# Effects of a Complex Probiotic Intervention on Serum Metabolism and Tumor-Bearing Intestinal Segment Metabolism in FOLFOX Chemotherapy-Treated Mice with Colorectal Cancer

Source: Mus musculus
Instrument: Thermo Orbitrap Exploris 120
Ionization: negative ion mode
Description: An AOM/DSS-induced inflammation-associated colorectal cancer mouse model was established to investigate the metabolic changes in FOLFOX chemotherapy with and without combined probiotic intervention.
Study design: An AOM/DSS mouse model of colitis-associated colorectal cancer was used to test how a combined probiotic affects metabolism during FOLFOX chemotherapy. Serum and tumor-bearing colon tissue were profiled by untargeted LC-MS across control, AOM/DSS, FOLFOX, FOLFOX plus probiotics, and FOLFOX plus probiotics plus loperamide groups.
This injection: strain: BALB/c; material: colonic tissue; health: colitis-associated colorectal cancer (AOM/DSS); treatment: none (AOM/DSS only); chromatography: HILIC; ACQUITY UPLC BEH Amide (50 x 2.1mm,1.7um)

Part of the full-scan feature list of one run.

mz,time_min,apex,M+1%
416.840,3.19,1.6e5,-
714.871,3.19,8.2e4,-
376.905,3.20,6.0e5,-
318.863,3.20,2.3e5,-
196.001,3.20,2.3e5,-
496.953,3.20,1.7e5,22
477.856,3.20,1.5e5,23
337.869,3.20,1.1e5,-
164.937,3.20,1.0e5,-
223.025,3.20,8.6e4,-
370.945,3.20,7.1e4,-
595.907,3.20,6.9e4,-
390.037,3.20,6.8e4,-
278.928,3.21,7.0e5,6
396.979,3.21,4.8e5,-
515.101,3.21,2.9e5,-
392.936,3.21,2.1e5,-
379.879,3.21,2.0e5,-
497.931,3.21,1.3e5,-
398.976,3.21,1.2e5,-
294.959,3.21,1.2e5,-
435.846,3.21,8.4e4,-
493.888,3.21,8.1e4,-
395.911,3.21,7.3e4,-
654.862,3.21,7.3e4,-
205.082,3.22,5.0e5,-
227.067,3.22,3.6e5,12
236.918,3.22,3.0e5,-
228.027,3.22,2.5e5,-
378.903,3.22,1.2e5,-
556.885,3.22,1.2e5,-
399.954,3.22,9.0e4,-
362.999,3.22,6.9e4,-
136.964,3.24,5.0e5,-
145.061,3.24,4.8e5,-
185.093,3.24,4.0e5,-
231.941,3.24,2.6e5,-
329.918,3.24,2.3e5,-
313.944,3.24,1.5e5,-
220.886,3.24,1.5e5,-
174.992,3.24,1.3e5,-
215.967,3.24,1.3e5,-
246.013,3.24,1.2e5,-
243.038,3.24,7.4e4,-
294.178,3.24,7.2e4,-
281.903,3.25,1.2e5,-
86.024,3.25,1.0e5,-
130.014,3.25,9.6e4,-
514.874,3.25,8.3e4,-
616.895,3.25,7.8e4,-
172.025,3.26,8.7e5,-
478.982,3.26,3.5e5,24
199.035,3.26,3.1e5,-
219.977,3.26,2.2e5,-
576.959,3.26,1.5e5,-
203.999,3.26,1.4e5,-
230.039,3.26,1.1e5,-
481.957,3.26,9.4e4,-
559.859,3.26,7.0e4,-
359.014,3.26,6.9e4,-
381.005,3.27,3.7e5,20
560.985,3.27,1.5e5,-
96.969,3.27,1.4e5,-
474.939,3.27,1.4e5,-
240.035,3.27,1.0e5,-
166.983,3.27,9.0e4,-
187.097,3.28,8.9e5,-
262.954,3.28,7.5e5,-
254.015,3.28,6.6e5,-
360.931,3.28,4.9e5,-
283.028,3.28,4.7e5,18
306.039,3.28,4.6e5,-
442.934,3.28,3.0e5,-
175.072,3.28,3.0e5,-
463.009,3.28,3.0e5,18
318.921,3.28,2.8e5,-
376.962,3.28,2.3e5,-
236.004,3.28,2.3e5,-
220.944,3.28,2.1e5,-
278.985,3.28,2.0e5,-
194.905,3.28,1.8e5,-
400.924,3.28,1.6e5,-
130.050,3.28,1.4e5,-
331.054,3.28,1.3e5,-
235.953,3.28,1.2e5,-
418.973,3.28,1.1e5,-
500.976,3.28,1.0e5,-
445.909,3.28,1.0e5,-
265.929,3.28,9.3e4,-
682.924,3.28,7.3e4,-
255.107,3.28,7.2e4,-
590.965,3.30,8.2e5,-
508.963,3.30,7.9e5,-
426.960,3.30,7.2e5,-
360.988,3.30,6.9e5,-
442.991,3.30,6.8e5,-
344.957,3.30,6.6e5,-
402.999,3.30,5.8e5,-
485.001,3.30,5.1e5,-
524.994,3.30,3.8e5,-
606.940,3.30,3.4e5,-
466.952,3.30,3.3e5,-
365.030,3.30,3.0e5,-
524.937,3.30,2.8e5,-
447.033,3.30,2.7e5,-
567.005,3.30,2.6e5,-
320.996,3.30,2.5e5,-
545.012,3.30,1.9e5,-
302.947,3.30,1.9e5,-
384.949,3.30,1.9e5,-
305.044,3.30,9.0e4,-
548.955,3.31,3.0e5,-
573.954,3.31,2.4e5,-
635.961,3.31,1.7e5,-
778.934,3.31,1.6e5,-
413.960,3.31,1.1e5,-
630.901,3.31,1.0e5,-
860.936,3.31,1.0e5,-
170.043,3.33,4.4e5,-
204.970,3.33,4.1e5,-
274.039,3.33,4.1e5,-
551.484,3.33,3.9e5,-
587.998,3.33,3.3e5,-
510.483,3.33,3.2e5,-
352.944,3.33,3.1e5,-
593.474,3.33,2.9e5,-
422.013,3.33,2.8e5,-
581.494,3.33,2.7e5,48
564.453,3.33,2.2e5,-
522.463,3.33,2.2e5,-
646.457,3.33,2.1e5,49
609.980,3.33,1.8e5,-
658.439,3.33,1.7e5,-
247.983,3.33,1.5e5,-
340.010,3.33,1.5e5,-
540.492,3.33,1.4e5,-
593.976,3.33,9.4e4,-
715.490,3.33,9.3e4,-
82.004,3.33,9.2e4,-
234.046,3.34,9.3e5,-
540.075,3.34,9.3e5,19
482.034,3.34,8.3e5,-
283.112,3.34,8.2e5,-
152.044,3.34,7.5e5,-
286.032,3.34,7.0e5,-
127.001,3.34,6.6e5,-
728.042,3.34,6.3e5,15
562.057,3.34,6.2e5,-
215.039,3.34,5.7e5,-
622.078,3.34,5.5e5,-
400.031,3.34,5.3e5,-
670.001,3.34,4.9e5,-
365.115,3.34,4.8e5,-
668.021,3.34,4.3e5,-
447.118,3.34,4.2e5,-
586.018,3.34,3.9e5,-
634.476,3.34,3.8e5,-
622.496,3.34,3.7e5,-
752.003,3.34,3.6e5,26
504.016,3.34,3.6e5,-
529.121,3.34,3.6e5,-
810.045,3.34,3.2e5,-
281.107,3.34,3.0e5,-
191.019,3.34,3.0e5,-
158.009,3.34,2.8e5,-
717.087,3.34,2.7e5,-
551.102,3.34,2.5e5,-
604.466,3.34,2.5e5,-
704.081,3.34,2.5e5,-
834.007,3.34,2.4e5,-
674.489,3.34,2.3e5,-
687.459,3.34,2.3e5,-
750.024,3.34,2.3e5,-
552.472,3.34,2.3e5,-
693.962,3.34,2.1e5,-
628.009,3.34,2.0e5,-
716.480,3.34,2.0e5,-
605.455,3.34,2.0e5,-
246.108,3.34,1.9e5,-
160.024,3.34,1.9e5,-
916.009,3.34,1.8e5,-
711.002,3.34,1.8e5,-
644.060,3.34,1.7e5,-
231.027,3.34,1.7e5,-
730.019,3.34,1.6e5,-
892.047,3.34,1.6e5,-
775.966,3.34,1.6e5,-
171.027,3.34,1.5e5,-
745.500,3.34,1.4e5,-
691.983,3.34,1.4e5,-
669.014,3.34,1.3e5,-
214.043,3.34,1.3e5,-
185.020,3.34,1.3e5,-
634.977,3.34,1.2e5,-
773.986,3.34,1.2e5,-
624.057,3.34,1.2e5,-
832.028,3.34,1.2e5,-
699.023,3.34,1.2e5,-
810.462,3.34,1.1e5,-
812.023,3.34,1.1e5,-
284.017,3.34,1.0e5,-
675.978,3.34,9.7e4,-
363.250,3.34,8.7e4,-
676.469,3.34,8.7e4,-
786.501,3.34,8.1e4,-
592.485,3.35,3.7e5,36
180.990,3.35,3.1e5,-
663.498,3.35,2.3e5,43
580.505,3.35,2.2e5,-
552.034,3.35,1.9e5,-
704.499,3.35,1.8e5,54
686.469,3.35,1.7e5,-
539.503,3.35,1.6e5,-
728.460,3.35,1.6e5,53
769.461,3.35,1.6e5,-
621.506,3.35,1.6e5,-
727.471,3.35,1.5e5,-
575.445,3.35,1.4e5,-
657.449,3.35,1.1e5,-
622.998,3.35,1.1e5,-
635.467,3.35,1.0e5,-
616.494,3.35,9.5e4,-
811.453,3.35,8.9e4,-
770.453,3.35,8.7e4,-
155.032,3.35,7.2e4,-
493.992,3.36,4.2e5,26
122.022,3.36,3.7e5,-
633.487,3.36,2.5e5,-
645.468,3.36,2.4e5,-
563.465,3.36,2.4e5,-
926.965,3.36,2.3e5,-
757.481,3.36,1.8e5,-
616.446,3.36,1.4e5,-
798.483,3.36,1.4e5,-
753.936,3.36,1.2e5,-
740.440,3.36,1.1e5,-
781.443,3.36,1.1e5,-
739.451,3.36,8.6e4,-
717.470,3.36,7.8e4,-
233.030,3.36,7.4e4,-
659.002,3.36,7.1e4,-
762.958,3.37,6.6e5,21
557.951,3.37,6.3e5,-
286.973,3.37,5.5e5,-
504.969,3.37,5.1e5,-
622.914,3.37,5.0e5,-
524.965,3.37,4.0e5,-
569.932,3.37,3.9e5,-
142.995,3.37,3.2e5,-
668.975,3.37,3.1e5,-
553.985,3.37,2.8e5,33
663.915,3.37,2.4e5,-
659.949,3.37,2.3e5,42
587.474,3.37,2.0e5,-
540.911,3.37,2.0e5,-
745.917,3.37,1.8e5,-
634.894,3.37,1.5e5,-
728.877,3.37,1.5e5,-
646.875,3.37,1.4e5,-
611.435,3.37,1.4e5,-
607.470,3.37,1.4e5,-
601.908,3.37,1.4e5,-
716.897,3.37,1.3e5,-
712.932,3.37,1.3e5,-
675.896,3.37,1.2e5,-
822.977,3.37,1.2e5,-
757.899,3.37,1.1e5,-
264.015,3.37,1.1e5,-
724.915,3.37,1.1e5,-
885.960,3.37,1.0e5,-
537.447,3.37,9.6e4,-
369.979,3.37,9.4e4,-
640.949,3.37,9.4e4,-
676.962,3.37,8.9e4,-
627.973,3.39,4.8e5,-
671.931,3.39,2.1e5,-
903.003,3.39,1.8e5,-
640.455,3.39,1.5e5,-
254.006,3.39,1.5e5,-
892.884,3.39,1.5e5,-
688.975,3.39,1.5e5,48
635.990,3.39,1.3e5,-
722.948,3.39,1.2e5,-
191.066,3.39,1.1e5,-
750.978,3.39,1.0e5,-
798.900,3.39,9.1e4,-
595.489,3.39,9.0e4,-
738.997,3.40,8.4e5,18
633.033,3.40,8.2e5,20
220.118,3.40,6.6e5,-
586.972,3.40,6.2e5,-
591.023,3.40,6.0e5,16
565.966,3.40,5.9e5,-
639.953,3.40,4.8e5,-
606.968,3.40,4.3e5,-
844.961,3.40,3.9e5,23
821.000,3.40,3.5e5,26
778.990,3.40,3.2e5,24
721.956,3.40,2.8e5,-
692.936,3.40,2.8e5,-
594.988,3.40,2.5e5,-
709.976,3.40,2.1e5,-
429.036,3.40,1.9e5,-
146.082,3.40,1.9e5,-
599.454,3.40,1.8e5,-
715.036,3.40,1.5e5,-
774.939,3.40,1.5e5,-
700.955,3.40,1.4e5,-
740.974,3.40,1.4e5,-
860.992,3.40,1.4e5,-
815.942,3.40,1.3e5,-
575.493,3.40,1.2e5,-
654.093,3.40,1.2e5,-
131.046,3.40,1.2e5,-
525.467,3.40,1.1e5,-
693.437,3.40,1.1e5,-
669.476,3.40,1.1e5,-
827.920,3.40,1.1e5,-
653.421,3.40,1.0e5,-
966.956,3.40,9.6e4,-
471.032,3.40,9.5e4,-
700.919,3.40,8.1e4,-
73.000,3.40,8.0e4,-
746.910,3.40,7.6e4,-
791.979,3.40,7.4e4,-
631.432,3.40,7.3e4,-
717.964,3.40,6.9e4,-
129.019,3.41,9.9e5,-
545.970,3.41,7.2e5,11
696.987,3.41,6.3e5,-
704.917,3.41,5.4e5,17
618.949,3.41,4.1e5,40
720.949,3.41,3.6e5,-
85.029,3.41,3.4e5,-
577.946,3.41,3.3e5,-
411.989,3.41,3.2e5,26
802.951,3.41,3.0e5,59
647.970,3.41,2.7e5,-
658.972,3.41,2.5e5,-
589.928,3.41,2.5e5,-
884.953,3.41,2.1e5,-
733.938,3.41,2.1e5,-
566.468,3.41,1.8e5,-
681.456,3.41,1.4e5,121
628.474,3.41,1.4e5,-
576.971,3.41,1.1e5,-
553.008,3.41,9.5e4,-
734.928,3.41,9.1e4,-
729.942,3.41,8.9e4,-
693.926,3.41,8.6e4,114
147.962,3.41,7.9e4,-
846.941,3.41,7.7e4,-
652.925,3.41,7.6e4,-
624.402,3.41,7.5e4,-
673.025,3.41,7.1e4,-
368.975,3.42,1.0e6,-
516.950,3.42,8.5e5,11
434.947,3.42,4.8e5,-
638.945,3.42,4.7e5,-
101.980,3.42,4.6e5,-
786.919,3.42,4.2e5,26
610.933,3.42,3.7e5,-
651.934,3.42,3.6e5,-
483.964,3.42,2.3e5,-
630.929,3.42,2.3e5,-
581.912,3.42,2.2e5,-
548.926,3.42,2.1e5,-
546.472,3.42,2.0e5,39
329.986,3.42,1.8e5,-
507.925,3.42,1.6e5,-
662.907,3.42,1.4e5,-
517.451,3.42,1.4e5,68
683.911,3.42,1.3e5,-
642.910,3.42,1.3e5,-
487.929,3.42,1.2e5,-
652.437,3.42,1.2e5,-
270.941,3.42,1.1e5,-
144.975,3.42,9.4e4,-
659.920,3.42,8.9e4,-
560.907,3.42,8.2e4,-
588.459,3.42,7.2e4,-
597.915,3.42,7.0e4,-
717.888,3.42,7.0e4,-
249.996,3.43,2.9e5,-
868.923,3.43,2.9e5,30
536.946,3.43,2.8e5,-
528.930,3.43,2.5e5,-
556.942,3.43,2.3e5,-
826.911,3.43,1.6e5,-
100.985,3.43,1.6e5,-
505.470,3.43,1.6e5,-
475.948,3.43,1.6e5,-
558.453,3.43,1.6e5,-
744.909,3.43,1.6e5,-
810.882,3.43,1.5e5,-
585.934,3.43,1.3e5,-
495.944,3.43,1.1e5,-
626.937,3.43,1.1e5,-
618.919,3.43,1.0e5,-
665.402,3.43,9.6e4,-
